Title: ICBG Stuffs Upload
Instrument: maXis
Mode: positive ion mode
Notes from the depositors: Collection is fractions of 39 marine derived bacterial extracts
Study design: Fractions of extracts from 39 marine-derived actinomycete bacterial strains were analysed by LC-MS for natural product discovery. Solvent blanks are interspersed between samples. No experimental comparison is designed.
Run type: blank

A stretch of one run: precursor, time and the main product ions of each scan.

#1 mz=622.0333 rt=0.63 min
84.1160, 159; 123.9972, 163; 152.9998, 159; 167.9968, 189; 173.1568, 209; 186.9540, 159; 227.9861, 173; 244.9350, 173; 248.9126, 163; 250.9275, 169; 269.9395, 272; 274.9320, 199; 285.9598, 186; 287.9551, 176; 292.9224, 166; 309.9482, 269; 330.9529, 176; 433.9580, 163; 455.9944, 279; 463.4509, 176; 477.9804, 388; 507.5016, 166; 539.9995, 664; 558.1366, 179; 562.3914, 169; 600.4852, 216; 601.3040, 183; 622.0281, 999

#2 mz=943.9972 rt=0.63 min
175.0669, 80; 453.9456, 280; 460.1948, 160; 471.8185, 260; 477.4806, 226; 477.6674, 60; 572.5279, 213; 613.7281, 140; 644.6042, 100; 670.1914, 200; 709.7045, 226; 747.3566, 220; 764.9684, 253; 770.3013, 200; 796.6991, 380; 808.0203, 193; 841.5685, 233; 892.7929, 113; 902.0079, 146; 914.8873, 127; 924.9771, 153; 929.4152, 146; 940.8284, 93; 943.9915, 999

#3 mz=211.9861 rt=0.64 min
95.0857, 206; 97.9557, 525; 98.0182, 412; 105.1435, 412; 115.9717, 443; 117.0347, 206; 120.9561, 103; 121.0699, 185; 122.9676, 412; 124.9823, 679; 132.8791, 463; 133.9762, 999; 134.0782, 134; 134.9419, 947; 136.9461, 536; 142.9787, 711; 145.0126, 536; 146.0128, 433; 151.0214, 536; 156.0847, 546; 159.9891, 330; 160.9337, 474; 161.8076, 227; 168.9233, 309; 178.9212, 340; 184.9637, 412; 197.9313, 608; 200.9500, 206

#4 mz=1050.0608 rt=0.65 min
57.9247, 78; 124.8555, 116; 127.0312, 154; 127.0738, 116; 128.8620, 63; 129.0528, 999; 129.1669, 48; 130.0543, 91; 130.8901, 66; 131.0585, 119; 348.1357, 106; 395.9060, 99; 432.9022, 63; 613.8214, 63; 657.9344, 51; 677.9763, 68; 694.7660, 99; 758.6784, 63; 780.8445, 81; 782.6569, 114; 790.0227, 81; 796.8223, 91; 847.7979, 162; 886.2335, 104; 894.8911, 68; 939.6268, 78; 944.0010, 76; 1005.9521, 63

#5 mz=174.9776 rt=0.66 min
103.9399, 276; 111.9626, 326; 120.9586, 276; 122.9510, 227; 136.9223, 340; 138.9542, 999; 139.1163, 64; 140.9511, 283; 140.9709, 276; 141.9661, 439; 142.9843, 411; 150.9505, 262; 151.9930, 390; 153.9975, 170; 154.9415, 376; 156.9634, 652; 158.9618, 283; 168.9646, 290; 170.9684, 305

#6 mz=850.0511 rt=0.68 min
227.9201, 135; 348.9638, 131; 350.9352, 161; 359.9548, 192; 451.9441, 173; 451.9821, 142; 471.9699, 154; 482.5255, 204; 485.1848, 154; 559.8857, 146; 563.9684, 246; 564.9266, 169; 583.9998, 150; 589.7265, 135; 595.0743, 161; 635.9653, 150; 651.4124, 150; 653.9372, 173; 675.9791, 288; 693.9791, 146; 695.9987, 219; 699.2234, 150; 758.4435, 142; 780.0618, 158; 787.9902, 138; 807.9991, 999; 808.1078, 135; 809.0147, 380

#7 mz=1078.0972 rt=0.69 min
138.1354, 142; 153.0638, 83; 154.0518, 139; 155.0753, 103; 156.9479, 128; 157.0440, 211; 157.0826, 999; 158.0893, 247; 158.9596, 108; 159.0850, 78; 193.0854, 67; 300.1679, 125; 418.2180, 103; 673.6088, 89; 733.7102, 67; 812.3503, 58; 825.3633, 72; 852.0071, 133; 891.5400, 100; 922.9465, 72; 944.0168, 130; 951.6551, 55; 959.8741, 94; 1005.9503, 55; 1021.9084, 67; 1023.9753, 64; 1039.9443, 69; 1076.0134, 75

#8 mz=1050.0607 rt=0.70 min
66.0320, 72; 97.0933, 76; 109.1175, 88; 119.9828, 38; 126.0516, 46; 127.0739, 57; 129.0521, 999; 129.0731, 93; 584.5758, 101; 669.8262, 88; 673.7327, 93; 682.7380, 76; 758.8707, 48; 761.6505, 61; 762.4354, 59; 779.0014, 69; 813.0702, 80; 912.1290, 130; 925.9331, 32; 943.9625, 105; 944.9745, 25; 948.6702, 84; 954.8782, 63; 964.9941, 48; 985.5856, 32; 1005.9655, 99; 1006.0790, 59

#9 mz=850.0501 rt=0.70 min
154.9936, 205; 175.9906, 195; 187.9913, 152; 190.0882, 135; 247.9223, 149; 299.9165, 156; 328.9700, 124; 339.9299, 184; 359.0989, 184; 368.9856, 181; 369.9258, 124; 406.6970, 159; 434.8160, 131; 460.9854, 131; 469.0025, 149; 485.0316, 124; 543.9544, 269; 551.9951, 124; 563.9520, 223; 637.7166, 131; 655.9727, 145; 698.7135, 128; 738.1767, 128; 807.9953, 999; 808.1279, 138; 808.1675, 131; 809.0006, 354; 809.1089, 166

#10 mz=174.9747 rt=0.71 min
73.8989, 538; 84.9002, 547; 84.9295, 288; 116.9338, 461; 120.9540, 259; 122.9456, 432; 132.0370, 490; 133.9816, 653; 134.9431, 77; 135.9636, 672; 138.9556, 864; 140.9442, 307; 141.0556, 192; 143.9872, 384; 152.9495, 547; 156.9656, 999; 157.0052, 500; 157.9734, 336; 158.9565, 423; 158.9702, 413; 170.9634, 480; 174.9749, 932

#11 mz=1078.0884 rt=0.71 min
52.9923, 302; 66.9545, 256; 134.0345, 209; 154.0395, 192; 157.0501, 267; 157.0804, 999; 158.0584, 256; 161.1280, 93; 172.9868, 232; 175.9943, 203; 451.4961, 238; 573.9944, 261; 677.9664, 163; 678.0027, 267; 689.8694, 226; 755.7626, 186; 789.9954, 110; 794.7306, 168; 829.1207, 197; 841.3323, 52; 922.0346, 209; 1005.9556, 325; 1006.9370, 267; 1023.9880, 151; 1033.6315, 93; 1057.9182, 93; 1076.0721, 128

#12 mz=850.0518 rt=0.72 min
71.0166, 203; 132.8446, 244; 155.9803, 216; 230.9408, 207; 233.9359, 175; 287.9848, 239; 340.9349, 193; 388.9144, 290; 451.9395, 203; 452.9461, 193; 460.0026, 207; 462.9671, 189; 533.9849, 175; 556.7373, 193; 563.9822, 253; 583.9601, 212; 585.9367, 170; 613.7278, 207; 636.2256, 207; 640.7778, 216; 654.7047, 175; 675.2762, 198; 675.9764, 331; 730.4654, 221; 807.8333, 341; 807.9969, 999; 809.0092, 539; 809.0151, 576

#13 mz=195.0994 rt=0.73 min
94.0704, 360; 104.9947, 420; 107.0914, 360; 122.0102, 470; 122.1113, 589; 128.9862, 300; 133.0074, 360; 133.9585, 360; 134.9417, 380; 135.9473, 420; 136.9367, 509; 136.9786, 579; 137.9764, 539; 138.9498, 320; 138.9725, 999; 140.9587, 260; 156.9603, 390; 156.9802, 330; 170.1063, 350; 170.9398, 370; 174.9724, 509; 176.9292, 549; 188.9703, 589

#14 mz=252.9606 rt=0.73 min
110.8649, 297; 152.9456, 321; 158.9946, 268; 160.0041, 262; 161.1304, 321; 162.0757, 380; 163.9671, 357; 165.9028, 250; 170.0752, 262; 174.9563, 309; 180.9168, 315; 183.0378, 268; 183.9071, 583; 188.9108, 315; 198.9340, 280; 199.9187, 274; 200.9392, 268; 205.9215, 274; 213.9332, 363; 215.0573, 285; 216.9392, 999; 216.9745, 327; 218.9229, 250; 218.9913, 256; 234.9462, 833; 234.9778, 327; 235.9475, 518; 236.9463, 410

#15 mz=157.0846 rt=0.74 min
97.9611, 420; 98.9713, 401; 115.0021, 364; 115.9751, 523; 116.9335, 448; 124.9748, 934; 128.9816, 224; 133.9817, 205; 134.9683, 364; 140.9917, 570; 142.9796, 999; 152.9480, 401; 154.9266, 327

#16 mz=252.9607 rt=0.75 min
45.0352, 181; 130.9310, 189; 138.9732, 201; 140.0347, 254; 141.0555, 169; 150.9089, 173; 166.1308, 238; 168.9284, 322; 169.0886, 169; 172.9422, 177; 173.9295, 189; 181.9204, 210; 186.0496, 165; 194.8882, 173; 194.9131, 302; 198.9289, 516; 200.9289, 193; 205.0749, 214; 210.7719, 254; 211.1012, 201; 216.9331, 528; 217.9274, 222; 218.9383, 218; 225.9459, 210; 230.9313, 189; 234.9476, 999; 235.9383, 230; 252.9640, 246

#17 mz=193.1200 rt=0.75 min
71.0133, 411; 97.9887, 344; 113.0064, 577; 116.9292, 333; 116.9722, 411; 121.0698, 311; 123.9662, 322; 127.0043, 555; 134.9386, 999; 135.9449, 344; 136.9373, 555; 136.9739, 411; 138.9521, 511; 146.0175, 577; 146.0968, 688; 146.9681, 455; 158.9871, 500; 175.0142, 455; 176.9371, 422

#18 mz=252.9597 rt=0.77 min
98.0733, 153; 100.0742, 136; 112.9578, 143; 120.9583, 150; 123.1065, 232; 149.1650, 171; 159.0798, 150; 167.1061, 196; 174.9826, 164; 180.9275, 132; 183.9050, 161; 187.8085, 139; 187.9366, 221; 190.9993, 157; 198.9304, 796; 198.9566, 132; 200.9319, 132; 204.9354, 168; 208.9187, 257; 212.9107, 143; 213.0819, 161; 216.9396, 492; 218.9348, 296; 234.9493, 999; 235.9530, 296; 236.9396, 157; 249.9267, 143; 250.9715, 153

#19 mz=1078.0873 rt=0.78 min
133.1404, 64; 155.1073, 116; 156.2038, 84; 157.0492, 109; 157.0836, 999; 158.0909, 129; 159.0773, 157; 230.9015, 61; 233.1519, 129; 404.8220, 100; 420.8405, 100; 519.4776, 145; 574.8088, 122; 594.7779, 84; 615.8033, 106; 621.9421, 103; 628.7643, 80; 784.8278, 67; 851.7684, 164; 864.1098, 116; 886.7957, 80; 899.9481, 148; 902.9810, 84; 906.9468, 135; 943.9959, 112; 993.5661, 67; 1005.9708, 74; 1023.9615, 87

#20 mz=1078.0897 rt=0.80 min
103.0599, 186; 154.0415, 177; 157.0456, 414; 157.0802, 999; 186.9647, 163; 339.2553, 232; 372.8339, 260; 592.7525, 135; 641.9761, 130; 677.9812, 172; 722.6400, 153; 755.7344, 135; 771.1729, 172; 773.0403, 130; 843.9634, 163; 847.5660, 181; 881.9290, 116; 903.6741, 102; 914.5497, 88; 920.5609, 121; 941.8099, 149; 943.9733, 112; 944.9735, 135; 1005.9517, 84; 1005.9958, 107; 1023.9562, 181; 1024.0187, 149; 1024.0759, 139

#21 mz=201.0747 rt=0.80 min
55.9711, 237; 100.9893, 352; 115.0511, 82; 117.9398, 426; 120.9473, 377; 122.0607, 393; 122.9432, 303; 134.9407, 311; 138.9705, 999; 140.9421, 491; 141.0129, 164; 148.9611, 319; 151.0921, 442; 156.9527, 328; 156.9613, 319; 156.9724, 467; 158.9720, 164; 160.9209, 197; 166.9673, 524; 174.9739, 581; 176.8313, 369; 176.9741, 704; 184.9608, 410; 187.2204, 188

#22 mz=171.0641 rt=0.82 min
91.0576, 444; 100.0782, 424; 110.0937, 414; 110.9697, 525; 112.1331, 272; 116.9287, 999; 116.9873, 343; 124.9756, 414; 127.0066, 404; 133.9746, 454; 134.9368, 848; 136.0030, 575; 136.9880, 454; 141.0484, 333; 144.9670, 555; 152.9479, 646; 153.8667, 202; 158.9896, 414

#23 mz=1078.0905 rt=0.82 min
156.0747, 83; 157.0518, 109; 157.0852, 999; 157.1796, 33; 160.0444, 178; 221.0501, 42; 327.2266, 72; 343.0715, 61; 573.7798, 114; 616.9835, 53; 701.0330, 125; 748.8848, 83; 755.6201, 61; 783.0800, 92; 789.6708, 103; 790.0005, 89; 852.5756, 72; 895.8730, 56; 908.0016, 161; 941.0052, 58; 943.9876, 103; 945.0230, 114; 962.9440, 125; 1005.9271, 106; 1038.9310, 58; 1039.6361, 100

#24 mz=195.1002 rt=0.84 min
66.0611, 452; 77.9510, 521; 100.9914, 333; 104.9968, 282; 112.9622, 290; 116.9325, 999; 120.9562, 307; 122.9478, 290; 124.9423, 282; 125.9065, 316; 128.0643, 367; 131.0017, 410; 138.9507, 768; 142.0919, 495; 142.9654, 324; 147.9341, 521; 148.1808, 350; 152.9531, 478; 154.9020, 282; 156.9706, 299; 157.9534, 495; 158.9757, 350; 159.9892, 359; 160.9968, 410; 170.9686, 316; 171.0076, 256; 174.9742, 350; 176.8950, 333

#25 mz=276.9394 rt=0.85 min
86.9887, 515; 108.0628, 410; 112.9875, 547; 116.9336, 547; 116.9723, 410; 122.9764, 442; 134.9408, 494; 137.9672, 452; 149.0170, 463; 165.0563, 389; 169.9250, 526; 170.0520, 473; 170.9634, 400; 174.1579, 421; 185.9034, 631; 203.0187, 505; 212.9341, 652; 213.9363, 484; 215.0925, 400; 221.0739, 473; 229.1104, 505; 234.9500, 400; 236.9527, 999; 243.9216, 473; 247.1308, 652; 252.9602, 463; 255.8272, 631; 265.1303, 473

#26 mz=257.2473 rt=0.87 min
88.0247, 358; 97.9907, 421; 98.9753, 536; 115.0555, 410; 129.0901, 526; 130.9288, 473; 135.9891, 505; 137.0602, 547; 145.0772, 547; 158.9270, 515; 160.9110, 505; 165.8978, 568; 166.9521, 442; 168.9828, 505; 187.0764, 442; 198.9173, 568; 198.9369, 473; 202.0113, 358; 205.0011, 484; 209.1644, 368; 216.9395, 379; 223.0888, 568; 230.9258, 568; 231.0165, 389; 231.0497, 368; 236.9415, 999; 252.9633, 547; 254.9517, 421

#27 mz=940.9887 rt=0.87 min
267.9969, 516; 321.9320, 403; 326.8779, 870; 359.7058, 435; 372.0514, 548; 400.0555, 709; 424.4545, 806; 453.4968, 758; 460.5020, 838; 480.5052, 435; 498.5111, 999; 517.0155, 612; 545.9664, 500; 632.7200, 451; 659.7365, 483; 660.8401, 758; 677.9508, 500; 678.0217, 644; 692.4412, 483; 703.1934, 580; 752.0662, 500; 789.3527, 403; 801.6628, 596; 877.2769, 451; 901.9938, 500; 902.9996, 660; 903.0534, 467; 940.9993, 483

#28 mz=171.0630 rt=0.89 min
97.9600, 310; 100.1340, 278; 105.0722, 246; 111.9542, 166; 116.0194, 176; 116.9332, 999; 120.9540, 224; 124.9690, 310; 133.9785, 315; 134.9442, 102; 134.9544, 310; 134.9597, 379; 135.9891, 198; 151.0043, 144; 152.9549, 107; 157.9584, 187; 166.0131, 251; 168.9208, 240

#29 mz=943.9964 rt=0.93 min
132.9846, 112; 161.0119, 231; 304.9930, 234; 342.0007, 274; 418.4010, 72; 424.4832, 191; 435.2515, 108; 451.4901, 195; 453.9415, 101; 498.5023, 188; 499.0663, 166; 525.9290, 112; 531.7913, 87; 542.4179, 69; 606.1655, 72; 660.8351, 105; 702.4344, 72; 746.7807, 130; 756.2710, 76; 774.6730, 101; 779.2956, 101; 789.9673, 90; 797.7211, 155; 881.9703, 188; 881.9907, 155; 882.1484, 47; 902.0471, 123; 943.9910, 999

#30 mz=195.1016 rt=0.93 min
116.9345, 413; 116.9917, 490; 119.0481, 355; 120.9496, 346; 134.9386, 413; 138.9546, 442; 145.1108, 451; 152.0634, 346; 152.9580, 365; 154.9070, 432; 156.9602, 461; 157.0251, 413; 158.9722, 471; 160.0470, 288; 170.9608, 230; 174.9715, 999; 176.9291, 567; 180.0480, 500; 188.9741, 279; 189.9649, 317; 190.9280, 413; 192.9804, 221

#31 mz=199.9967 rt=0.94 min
94.9268, 455; 105.0274, 444; 110.9529, 588; 113.9682, 466; 118.9483, 444; 120.9562, 677; 122.9478, 344; 123.0845, 500; 134.9390, 588; 138.9623, 999; 139.9478, 522; 140.9563, 688; 141.9591, 455; 152.9556, 522; 154.9812, 533; 156.9602, 599; 157.9684, 455; 158.1209, 566; 158.9644, 500; 159.0048, 444; 159.9791, 477; 174.8197, 500; 174.9843, 488; 174.9910, 611; 176.9584, 533; 176.9794, 721; 177.9858, 411; 194.9932, 411

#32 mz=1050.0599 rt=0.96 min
84.0997, 149; 126.0583, 123; 128.9028, 89; 129.0089, 202; 129.0520, 999; 129.0857, 177; 129.8527, 111; 130.0531, 142; 130.1587, 161; 282.1770, 98; 559.4954, 130; 622.2404, 76; 669.7697, 82; 690.6270, 98; 762.7266, 95; 805.4284, 85; 827.6787, 136; 881.9951, 95; 922.0167, 101; 923.9921, 82; 931.6722, 111; 943.9665, 98; 978.5630, 89; 982.8722, 123; 983.4957, 130; 1005.9421, 174; 1006.0540, 92; 1007.0949, 92

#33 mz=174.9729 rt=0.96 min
73.8989, 375; 87.9333, 384; 92.9476, 384; 109.1009, 241; 116.9293, 357; 120.9451, 410; 120.9529, 384; 129.0247, 250; 133.9793, 357; 134.9424, 794; 134.9801, 428; 138.9518, 722; 139.9526, 116; 140.9517, 89; 140.9706, 384; 151.1021, 490; 156.1593, 357; 156.9620, 999; 157.0053, 268; 157.9597, 401; 163.8909, 339; 166.9701, 410; 168.9234, 152; 169.0604, 473; 171.9632, 446; 174.9767, 963

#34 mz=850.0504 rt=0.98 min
153.0023, 107; 193.9956, 150; 339.9409, 113; 348.9764, 150; 368.9704, 107; 431.9474, 102; 445.2227, 127; 451.9497, 181; 501.0495, 144; 528.8928, 119; 563.7789, 96; 563.9871, 99; 583.9751, 124; 603.9549, 121; 628.1519, 102; 635.9905, 130; 655.9779, 147; 675.9674, 99; 676.0420, 119; 694.0068, 141; 704.0059, 124; 744.4515, 99; 765.9150, 138; 805.9363, 119; 808.0071, 999; 808.1506, 248; 809.0384, 138; 810.0568, 130

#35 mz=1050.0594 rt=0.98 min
53.9197, 198; 119.9066, 248; 119.9393, 248; 129.0530, 999; 129.9320, 107; 132.9043, 181; 134.9454, 135; 134.9939, 260; 348.0840, 113; 449.5126, 265; 474.3922, 107; 729.9557, 316; 787.9680, 141; 832.6516, 226; 876.4764, 141; 894.9752, 135; 912.6337, 141; 923.9981, 119; 943.9908, 203; 944.0397, 186; 1001.9145, 113; 1005.9404, 209; 1006.0287, 299; 1006.9750, 135; 1009.9933, 209; 1023.9310, 226; 1023.9882, 226; 1030.9611, 169

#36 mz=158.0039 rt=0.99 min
107.9657, 524; 115.9696, 702; 116.9637, 109; 120.9431, 396; 133.9801, 999; 134.9454, 406; 134.9824, 287; 139.9805, 425; 140.9511, 534; 142.9834, 544; 156.0823, 445

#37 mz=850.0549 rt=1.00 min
155.9829, 126; 232.9275, 142; 241.9505, 119; 245.9444, 161; 318.9102, 122; 328.9664, 139; 348.7632, 132; 369.0123, 151; 408.9537, 116; 471.9785, 119; 510.2468, 122; 523.0190, 132; 543.9577, 135; 557.2727, 135; 580.7743, 122; 584.9989, 122; 594.0125, 132; 596.1225, 113; 675.9842, 180; 676.9985, 119; 677.2313, 135; 694.9999, 139; 695.6420, 158; 780.8172, 142; 807.8000, 139; 808.0034, 999; 808.9871, 284; 847.4396, 132

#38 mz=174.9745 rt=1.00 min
106.9701, 247; 107.9574, 171; 108.8621, 209; 115.9723, 219; 118.9288, 200; 120.9554, 281; 122.9572, 233; 123.9840, 166; 124.9690, 200; 128.0598, 200; 130.0816, 233; 130.9243, 262; 133.9793, 271; 134.9523, 243; 138.9498, 471; 138.9673, 209; 140.9446, 171; 142.9844, 228; 145.0126, 181; 152.9568, 200; 152.9777, 171; 153.9063, 238; 156.9602, 224; 157.9809, 238; 159.9715, 209; 169.0319, 233; 170.9581, 152; 174.9709, 999

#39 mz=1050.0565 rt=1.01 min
103.1266, 125; 114.0914, 152; 117.9442, 121; 127.0716, 160; 129.0538, 999; 134.1635, 113; 148.9879, 254; 235.1572, 129; 520.8885, 207; 527.8870, 187; 529.7939, 86; 571.7147, 144; 602.6946, 133; 613.2702, 129; 649.3130, 74; 710.7805, 98; 754.8553, 140; 779.1401, 160; 798.7436, 140; 824.9748, 82; 844.1202, 156; 863.9703, 121; 871.1038, 172; 922.0021, 137; 1005.7383, 133; 1005.9440, 113; 1006.9179, 109; 1006.9684, 86

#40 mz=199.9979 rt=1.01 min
66.0707, 400; 80.9532, 410; 99.0446, 473; 104.9601, 452; 109.0303, 610; 115.9796, 473; 116.9271, 589; 120.9510, 862; 122.9506, 473; 128.9501, 358; 131.9798, 431; 134.9384, 515; 135.9474, 536; 138.9663, 452; 140.9538, 431; 143.9967, 379; 152.9531, 368; 156.9629, 442; 158.9621, 421; 159.9489, 463; 160.0721, 463; 161.0447, 358; 168.0252, 484; 174.9705, 999; 176.9730, 873; 178.9558, 547; 183.0971, 536; 194.9910, 347

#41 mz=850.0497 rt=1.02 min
116.0280, 233; 149.9482, 209; 175.9969, 238; 216.9482, 157; 233.8996, 266; 238.7783, 195; 246.9214, 209; 299.9165, 162; 317.9415, 205; 319.9385, 224; 411.9473, 162; 442.0312, 190; 455.1412, 214; 523.3146, 181; 543.9534, 176; 563.9887, 219; 566.9559, 266; 652.2754, 181; 675.9877, 500; 676.9933, 195; 769.4241, 171; 790.9904, 209; 807.9963, 999; 808.0621, 314; 808.1605, 209; 809.0085, 190; 809.1229, 166; 810.0127, 328

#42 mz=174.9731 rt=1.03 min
59.9903, 199; 104.9805, 124; 107.0523, 109; 107.9739, 214; 116.9508, 131; 117.9334, 146; 120.9496, 109; 122.9434, 109; 122.9632, 169; 125.9735, 34; 130.1224, 203; 132.9822, 210; 133.9724, 158; 134.9454, 143; 134.9827, 244; 138.9554, 383; 139.9478, 128; 140.9281, 41; 140.9446, 173; 140.9706, 192; 152.9477, 158; 154.9515, 45; 156.9611, 199; 157.0999, 161; 157.9598, 169; 158.9746, 124; 164.9822, 203; 174.9723, 999

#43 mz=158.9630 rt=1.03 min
88.9599, 425; 97.9907, 319; 98.9575, 584; 102.0211, 446; 106.9637, 468; 106.9927, 500; 116.9701, 659; 118.9266, 404; 124.9760, 468; 133.9793, 999; 134.9417, 595; 135.9729, 468; 140.9729, 584; 145.0341, 181; 152.9506, 446; 157.0326, 287

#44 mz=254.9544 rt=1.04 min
97.9907, 127; 110.9781, 102; 120.9496, 102; 138.9803, 107; 139.0061, 100; 149.9043, 102; 149.9214, 102; 157.9534, 132; 165.8927, 110; 171.0387, 135; 174.9854, 127; 180.9178, 147; 191.9404, 107; 198.9271, 259; 199.9282, 102; 200.9226, 110; 200.9328, 102; 200.9923, 105; 203.9462, 135; 206.0586, 110; 208.9344, 102; 216.9380, 409; 234.9513, 999; 234.9835, 117; 235.9471, 122; 236.9411, 197; 243.9247, 102; 252.9472, 189

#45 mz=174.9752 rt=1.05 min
96.9444, 204; 106.9845, 160; 116.9788, 357; 120.9384, 321; 120.9437, 284; 122.9486, 751; 124.9090, 211; 124.9734, 437; 127.9383, 270; 133.9759, 437; 134.9449, 423; 138.0793, 197; 138.9510, 751; 139.9455, 321; 140.9595, 314; 152.9556, 233; 156.9654, 999; 157.0102, 343; 158.9662, 321; 159.7981, 102; 159.9539, 58; 160.9438, 423; 166.1822, 328; 170.9634, 445; 172.9712, 306

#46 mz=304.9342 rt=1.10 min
113.0615, 437; 151.8509, 395; 162.9276, 416; 176.9796, 448; 187.0546, 343; 187.0900, 458; 190.0471, 343; 194.9078, 364; 201.9407, 385; 205.0808, 395; 210.9887, 552; 211.8763, 385; 213.0676, 562; 214.9117, 552; 216.9424, 562; 220.8965, 552; 225.9611, 385; 227.8732, 448; 237.8790, 448; 246.8902, 531; 262.0859, 510; 263.9058, 999; 264.9036, 458; 265.9093, 531; 267.9774, 448; 269.9176, 520; 299.8408, 416; 303.1588, 375

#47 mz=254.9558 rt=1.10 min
93.0109, 238; 101.9508, 273; 133.9034, 256; 135.9384, 285; 159.2054, 320; 160.0244, 296; 176.8949, 296; 181.9152, 523; 183.9096, 296; 183.9255, 383; 185.0476, 343; 185.9332, 261; 195.1771, 290; 195.9084, 244; 198.9267, 651; 200.9246, 279; 201.9242, 261; 202.9394, 250; 208.9225, 279; 216.8341, 308; 216.9388, 267; 217.9434, 424; 233.7810, 285; 234.9507, 999; 236.9401, 494; 243.1055, 267; 252.9502, 645; 254.9555, 424

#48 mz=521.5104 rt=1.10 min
95.0043, 466; 150.9677, 877; 152.9998, 599; 175.9837, 400; 196.9535, 588; 232.9214, 555; 235.0079, 389; 236.9536, 455; 246.9120, 455; 247.9497, 533; 249.9238, 433; 255.1089, 444; 288.9171, 455; 320.9303, 400; 327.8566, 500; 337.9348, 555; 338.8822, 444; 341.2253, 500; 352.3634, 400; 356.8266, 433; 395.4740, 633; 404.4918, 999; 406.9897, 488; 416.5118, 455; 432.9439, 433; 433.9747, 488; 441.9393, 455; 453.9270, 477

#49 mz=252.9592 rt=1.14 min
76.9466, 259; 120.0983, 238; 121.9906, 222; 132.9044, 227; 134.9383, 259; 138.9655, 285; 141.0533, 222; 150.9189, 238; 151.0557, 217; 160.9035, 233; 168.9260, 354; 172.9608, 233; 173.9192, 296; 174.9871, 206; 175.9811, 227; 176.9373, 280; 180.9221, 386; 198.9325, 999; 200.9248, 396; 201.9125, 222; 208.9287, 233; 212.9109, 259; 216.9402, 507; 232.9761, 307; 234.9494, 888; 235.9483, 523; 237.9495, 227; 252.9629, 354

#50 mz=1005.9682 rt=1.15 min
157.0850, 248; 565.9623, 305; 571.2253, 256; 599.9204, 157; 606.9199, 157; 621.4223, 264; 626.0656, 173; 640.6627, 322; 641.9468, 198; 644.0393, 371; 678.9766, 297; 770.9641, 198; 789.9620, 305; 790.0235, 446; 792.0089, 215; 810.9739, 272; 812.1918, 215; 826.6265, 281; 846.1611, 388; 877.0358, 297; 893.9286, 190; 903.9623, 140; 922.0046, 603; 922.1375, 231; 943.9681, 190; 945.0115, 223; 1000.0588, 173; 1005.9664, 999

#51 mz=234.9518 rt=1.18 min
115.9638, 687; 119.0937, 575; 121.9445, 500; 124.0660, 462; 132.9640, 437; 136.9346, 712; 139.0039, 549; 152.9581, 624; 156.9679, 512; 168.9260, 475; 169.9276, 649; 170.9582, 537; 179.8267, 500; 180.9163, 425; 192.9496, 649; 199.0016, 524; 200.9558, 412; 201.9169, 562; 204.9368, 624; 208.9279, 624; 213.9306, 612; 216.9320, 999; 217.9659, 687; 218.9372, 674; 219.9224, 437; 223.1068, 861; 224.8804, 487; 230.9380, 837
